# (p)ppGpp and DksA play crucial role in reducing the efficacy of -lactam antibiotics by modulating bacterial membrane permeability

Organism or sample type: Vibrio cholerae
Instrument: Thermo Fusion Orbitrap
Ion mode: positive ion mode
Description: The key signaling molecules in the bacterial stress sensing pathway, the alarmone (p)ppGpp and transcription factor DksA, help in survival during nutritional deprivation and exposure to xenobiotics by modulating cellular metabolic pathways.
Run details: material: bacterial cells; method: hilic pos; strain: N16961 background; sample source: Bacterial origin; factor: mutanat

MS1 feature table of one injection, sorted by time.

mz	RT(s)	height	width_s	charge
880.5446	146	8.2e3	56	-
314.5443	146	7.6e3	40	-
820.0714	146	7.6e3	37	-
346.0386	146	7.5e3	37	-
929.0737	146	7.2e3	28	-
286.3105	146	7.0e3	7	-
928.0745	146	6.5e3	16	-
250.9761	146	5.8e3	25	-
979.5814	146	5.5e3	16	-
795.5665	146	4.8e3	34	-
365.5505	148	7.3e4	37	-
392.0520	148	4.9e4	44	-
344.0414	148	4.8e4	40	-
397.0447	148	3.0e4	42	-
565.5207	148	2.7e4	55	1
312.5472	148	2.7e4	35	-
551.5601	148	2.4e4	35	-
390.0550	148	2.0e4	35	-
978.0834	148	1.9e4	35	-
601.0691	148	1.8e4	46	-
610.0561	148	1.6e4	37	-
313.5457	148	1.6e4	39	-
654.0733	148	1.5e4	49	-
483.0202	148	9.1e3	51	-
198.0642	148	8.3e3	40	-
351.5107	148	7.4e3	17	-
473.0544	148	7.1e3	30	-
507.0456	148	7.0e3	21	-
180.0376	148	5.7e3	19	-
419.0524	148	5.0e3	14	-
137.0588	148	4.9e3	16	-
442.0597	149	6.4e4	46	1
364.5520	149	6.0e4	39	-
419.5522	149	5.7e4	35	-
234.0408	149	4.1e4	37	-
71.0372	149	3.5e4	44	-
363.5534	149	3.2e4	40	-
552.5587	149	3.2e4	40	-
553.5572	149	3.0e4	40	-
341.0453	149	2.9e4	39	-
873.5745	149	2.6e4	35	1
310.5502	149	1.8e4	37	-
726.5278	149	1.8e4	56	-
286.0440	149	1.6e4	39	-
502.0517	149	1.4e4	37	-
528.5544	149	1.2e4	14	-
137.0652	149	1.2e4	21	-
452.0450	149	1.2e4	47	-
362.5549	149	1.1e4	32	-
887.5339	149	1.1e4	19	-
740.5662	149	7.1e3	32	-
396.0456	149	7.0e3	44	-
456.5186	149	6.0e3	47	-
976.0857	149	5.6e3	12	-
143.0639	149	5.1e3	16	-
230.0467	151	6.1e4	42	-
472.5555	151	6.0e4	40	-
656.0698	151	5.8e4	49	-
495.0629	151	5.5e4	46	-
870.0797	151	5.3e4	39	-
194.0701	151	2.8e4	42	-
869.0808	151	2.7e4	37	-
196.0671	151	2.7e4	39	-
823.0675	151	2.5e4	39	-
712.5673	151	2.5e4	37	-
713.5661	151	2.5e4	35	-
554.5556	151	2.3e4	35	-
714.5635	151	2.3e4	40	-
291.0382	151	2.0e4	44	-
469.5600	151	1.7e4	35	-
343.0418	151	1.3e4	30	-
183.0347	151	1.1e4	42	-
288.0412	151	1.0e4	44	-
236.0379	151	9.9e3	32	-
284.0472	151	9.3e3	42	-
868.0828	151	7.9e3	44	-
484.0186	151	7.5e3	48	-
141.0669	151	6.6e3	23	-
663.0579	151	6.5e3	42	-
399.0419	151	6.3e3	44	-
980.5796	151	5.9e3	39	-
564.0224	151	5.7e3	35	-
603.0664	153	6.4e4	44	-
505.0482	153	2.7e4	39	-
984.0745	153	1.3e4	47	-
815.0789	153	1.2e4	40	-
422.5479	153	8.3e3	26	-
602.0679	153	7.0e3	28	-
559.5294	153	6.9e3	44	-
251.0674	153	5.7e3	26	-
288.0054	153	4.9e3	14	-
130.0499	153	4.6e3	19	-
725.5287	155	2.4e4	58	-
725.0497	155	1.3e4	47	-
878.5668	155	7.4e3	33	-
343.0058	155	4.9e3	10	-
240.1078	156	7.1e3	16	-
158.9811	156	6.3e3	10	-
205.0641	158	3.5e4	7	-
764.5436	158	2.9e4	12	-
156.9840	158	2.2e4	9	-
342.2639	158	1.9e4	9	-
736.5125	158	1.9e4	26	-
173.0921	158	1.9e4	35	-
549.4878	158	1.8e4	12	-
215.1390	158	1.6e4	12	-
113.0346	158	9.2e3	10	-
372.2436	158	8.7e3	19	-
231.1704	160	8.0e4	7	-
152.0567	160	6.6e4	16	-
184.0638	160	5.6e4	16	-
327.1068	160	1.6e4	14	-
574.9870	160	1.4e4	7	-
137.0647	160	1.4e4	7	-
137.4731	160	1.1e4	10	-
290.2327	160	8.8e3	11	-
393.2402	160	6.9e3	44	-
110.0350	160	6.8e3	12	-
342.1045	160	5.9e3	12	-
227.1754	160	5.8e3	23	-
138.0429	161	8.0e4	12	-
758.9200	161	5.5e4	16	-
750.9317	161	4.5e4	18	-
182.1037	161	3.4e4	7	-
170.0924	161	3.2e4	12	-
195.0989	161	3.1e4	9	-
302.2075	161	2.8e4	7	-
259.1289	161	2.0e4	7	-
738.9516	161	1.7e4	18	-
740.9490	161	1.5e4	16	-
728.4628	161	1.5e4	37	1
736.9546	161	1.4e4	18	-
119.0353	161	1.2e4	10	-
154.0724	161	1.2e4	7	-
748.9346	161	1.1e4	12	-
136.6207	161	1.0e4	10	-
379.9091	161	8.6e3	12	-
384.1626	161	8.1e3	9	-
265.1043	161	7.0e3	12	-
357.1153	161	5.4e3	11	-
372.2746	161	4.5e3	14	-
775.8551	163	7.3e4	16	-
269.1015	163	5.9e4	14	1
271.0747	163	4.4e4	5	-
258.2792	163	2.9e4	9	-
266.0885	163	2.3e4	16	-
780.8106	163	2.3e4	18	-
760.9170	163	2.3e4	18	-
759.8812	163	2.0e4	16	-
261.0371	163	1.8e4	9	-
222.0197	163	1.6e4	11	-
310.2224	163	1.0e4	11	-
451.1608	163	1.0e4	7	-
204.0283	163	1.0e4	14	-
114.0663	163	8.3e3	19	-
358.3680	163	6.6e3	26	-
445.1201	163	5.9e3	26	-
137.1074	163	5.4e3	9	-
777.8523	165	5.6e4	16	-
771.8609	165	2.8e4	16	-
815.7167	165	2.5e4	25	-
188.0917	165	2.2e4	7	-
792.7902	165	1.9e4	19	-
348.0915	165	1.8e4	11	-
803.7372	165	1.7e4	23	-
761.8783	165	1.6e4	16	-
330.3367	165	1.6e4	32	-
437.9981	165	1.4e4	7	-
778.8134	165	1.4e4	23	-
258.1700	165	1.1e4	21	-
189.0733	165	8.1e3	14	-
234.1336	165	8.0e3	14	-
187.1077	165	7.7e3	26	-
439.9954	165	7.6e3	7	-
342.2389	165	7.4e3	7	-
792.5955	165	6.0e3	7	-
786.8016	165	5.2e3	14	-
199.2057	165	5.1e3	16	-
773.8580	167	5.8e4	18	1
798.7817	167	4.2e4	18	-
782.8074	167	1.8e4	18	-
757.8840	167	1.8e4	16	-
813.7198	167	1.4e4	19	-
802.7759	167	1.3e4	18	-
702.4471	167	1.2e4	42	1
763.8753	167	1.2e4	16	-
805.7344	167	1.1e4	19	-
823.7054	167	9.7e3	21	-
235.1189	167	9.5e3	14	-
593.2061	167	9.4e3	7	-
721.5048	167	8.8e3	25	-
247.2269	167	7.7e3	46	-
769.8637	167	7.3e3	11	-
556.2753	167	7.3e3	28	-
291.0491	167	7.2e3	12	-
290.2691	167	6.7e3	23	-
475.9541	167	6.2e3	7	-
766.4191	167	5.7e3	30	-
200.0231	167	5.5e3	14	-
491.2683	167	5.2e3	11	-
323.2987	167	4.7e3	18	-
796.7845	169	4.8e4	21	-
817.7139	169	3.9e4	21	-
819.7109	169	3.3e4	23	-
800.7789	169	3.0e4	18	-
327.0936	169	1.9e4	7	-
821.7083	169	1.9e4	27	-
836.6460	169	1.8e4	23	-
822.6690	169	1.8e4	28	-
842.6377	169	1.5e4	23	-
692.5238	169	1.4e4	37	1
332.2180	169	1.3e4	14	-
863.5670	169	1.1e4	28	-
176.0376	169	8.3e3	7	-
797.7453	169	7.5e3	28	-
358.2278	169	7.3e3	11	-
754.4784	169	6.3e3	14	-
184.1445	169	6.3e3	23	-
807.7311	169	5.8e3	18	-
151.0965	169	5.7e3	49	-
427.3784	169	5.5e3	12	-
785.7661	169	4.5e3	12	-
779.8496	170	3.7e4	16	-
768.5382	170	3.3e4	9	-
739.5313	170	2.7e4	9	-
781.8468	170	1.9e4	16	-
799.7429	170	1.5e4	21	-
164.0567	170	1.4e4	16	-
284.0990	170	1.3e4	19	-
759.4573	170	1.2e4	18	-
784.8048	170	1.1e4	27	-
298.0968	170	9.0e3	18	-
783.8435	170	7.1e3	18	-
740.4031	170	6.6e3	21	-
765.8725	170	5.7e3	14	-
116.0707	170	5.2e3	79	-
377.1456	172	5.4e4	32	-
794.7873	172	4.0e4	23	-
126.0663	172	2.8e4	21	-
217.1547	172	1.8e4	7	-
115.1231	172	1.8e4	16	-
98.0966	172	1.5e4	7	-
755.8873	172	9.5e3	16	-
776.8161	172	7.2e3	21	-
378.6753	172	6.4e3	18	-
306.2428	172	5.6e3	32	-
273.1810	174	2.6e4	9	-
838.6431	174	2.4e4	58	-
840.6405	174	2.3e4	21	-
801.7400	174	2.2e4	21	-
824.6666	174	1.8e4	21	-
415.1016	174	1.4e4	30	-
477.3091	174	1.4e4	16	-
243.1829	174	1.2e4	11	-
826.6636	174	1.2e4	28	-
834.6491	174	1.0e4	19	-
205.0473	174	9.0e3	12	-
298.1147	174	8.3e3	19	-
288.2779	174	7.8e3	23	-
215.1254	174	6.6e3	32	-
187.1263	174	6.2e3	67	-
134.0635	174	5.6e3	37	-
839.6040	174	5.5e3	23	-
380.6726	174	5.3e3	14	-
100.0758	174	4.7e3	14	-
331.2341	174	4.7e3	9	-
880.5020	176	1.2e4	21	-
864.5278	176	1.1e4	18	-
81.0530	176	8.8e3	209	-
884.4962	176	8.7e3	21	-
868.5221	176	8.6e3	14	-
818.6749	176	8.6e3	14	-
885.4575	176	7.7e3	19	-
901.4314	176	7.4e3	16	-
170.8544	176	7.0e3	23	-
283.2246	176	6.0e3	21	-
118.1227	176	5.7e3	39	-
324.7115	176	5.6e3	16	-
899.4340	176	5.5e3	46	-
72.0809	176	5.5e3	69	-
828.6604	176	5.2e3	16	-
827.6243	176	4.6e3	16	-
286.2378	176	4.6e3	14	-
321.1657	177	3.3e4	7	-
186.0761	177	2.2e4	9	-
127.0727	177	1.9e4	14	-
237.1094	177	1.7e4	7	-
288.1918	177	1.6e4	18	-
138.0550	177	1.2e4	11	-
318.2024	177	1.1e4	11	-
855.5780	177	6.0e3	49	-
908.3838	177	5.8e3	14	-
172.8514	177	4.7e3	11	-
162.0583	179	4.5e4	7	-
352.0196	179	4.4e4	9	-
204.1869	179	4.3e4	5	-
425.9520	179	1.6e4	7	-
254.1611	179	1.3e4	9	-
174.1277	179	1.0e4	266	-
318.1911	179	9.6e3	48	-
485.3585	179	8.2e3	9	-
114.0573	179	4.6e3	14	-
136.1050	179	4.6e3	14	-
346.2224	181	4.2e4	7	-
359.2290	181	2.7e4	9	-
112.0650	181	1.5e4	16	-
293.2435	181	1.2e4	16	-
328.2231	181	1.0e4	16	-
505.6925	181	1.0e4	21	-
113.0569	181	8.6e3	16	-
111.9811	181	7.5e3	18	-
342.2639	183	5.0e4	18	1
245.0757	183	3.8e4	21	-
170.1036	183	3.2e4	23	-
151.0098	183	2.2e4	23	-
171.9883	183	1.5e4	21	-
114.0549	183	1.3e4	25	-
112.0387	183	8.8e3	18	-
392.2180	183	8.5e3	12	-
299.8688	183	8.2e3	18	-
482.5585	183	7.4e3	53	-
112.1200	183	7.0e3	16	-
252.1806	183	6.6e3	32	-
222.2110	183	5.9e3	16	-
456.6025	183	4.6e3	12	-
134.0325	185	7.4e4	23	-
385.2445	185	2.1e4	9	-
112.0357	185	1.7e4	12	-
112.0639	185	1.5e4	11	-
386.2650	185	1.3e4	7	-
223.0522	185	8.2e3	19	-
231.1703	186	6.3e4	9	-
296.0298	186	3.2e4	7	-
233.1495	186	3.2e4	11	-
369.9623	186	2.4e4	7	-
304.1867	186	1.4e4	7	-
223.9390	186	7.1e3	14	-
152.0046	188	3.4e4	23	-
187.9622	188	2.7e4	19	-
446.2608	188	2.2e4	9	-
186.2216	188	1.4e4	7	-
378.1489	188	1.2e4	28	-
274.1761	188	7.4e3	11	-
189.9603	188	6.5e3	12	-
139.1482	188	6.4e3	21	-
522.5974	188	6.1e3	62	-
452.2775	188	5.9e3	12	-
215.2230	188	5.6e3	23	-
261.0497	190	7.1e4	18	1
113.0477	190	5.7e4	23	-
263.1390	190	3.1e4	7	-
373.8014	190	1.1e4	19	-
507.6899	190	7.1e3	21	-
223.0544	190	5.8e3	12	-
293.1747	190	5.7e3	27	-
432.2380	192	6.5e4	7	1
130.1591	192	5.2e4	7	-
202.2163	192	4.7e4	7	-
453.1673	192	3.7e4	12	-
402.2123	192	3.6e4	7	-
473.2646	192	3.3e4	9	-
219.1339	192	2.9e4	7	-
764.5434	192	2.7e4	9	-
95.0241	192	2.5e4	23	-
736.5119	192	2.3e4	7	-
739.5313	192	1.6e4	11	-
297.8716	192	9.3e3	19	-
355.8302	192	7.7e3	19	-
255.2431	192	7.6e3	154	-
281.8977	192	7.5e3	14	-
357.8275	192	7.3e3	23	-
519.6693	192	6.3e3	14	-
289.2373	192	5.2e3	25	-
171.1492	193	6.4e4	261	-
200.1646	193	2.9e4	5	-
385.3425	193	2.8e4	9	-
259.1036	193	1.9e4	28	-
521.6665	193	1.1e4	21	-
201.4183	193	1.0e4	12	-
202.0115	193	1.0e4	12	-
316.1755	193	9.9e3	11	-
334.3034	193	9.8e3	262	-
112.0394	193	9.8e3	11	-
371.8041	193	9.3e3	19	-
497.5979	193	9.3e3	11	-
523.6638	193	9.3e3	19	-
503.6952	193	8.0e3	16	-
431.7600	193	7.8e3	16	-
297.9049	193	7.5e3	7	-
151.0035	193	6.9e3	16	-
525.6610	193	4.9e3	14	-
262.1802	193	4.7e3	32	-
202.1448	195	2.0e4	25	-
302.2326	195	1.1e4	16	-
202.1477	195	1.0e4	30	-
223.9721	195	1.0e4	7	-
611.1846	195	5.4e3	34	-
339.1412	197	1.9e4	21	-
202.2071	197	1.8e4	9	-
202.2137	197	1.4e4	25	-
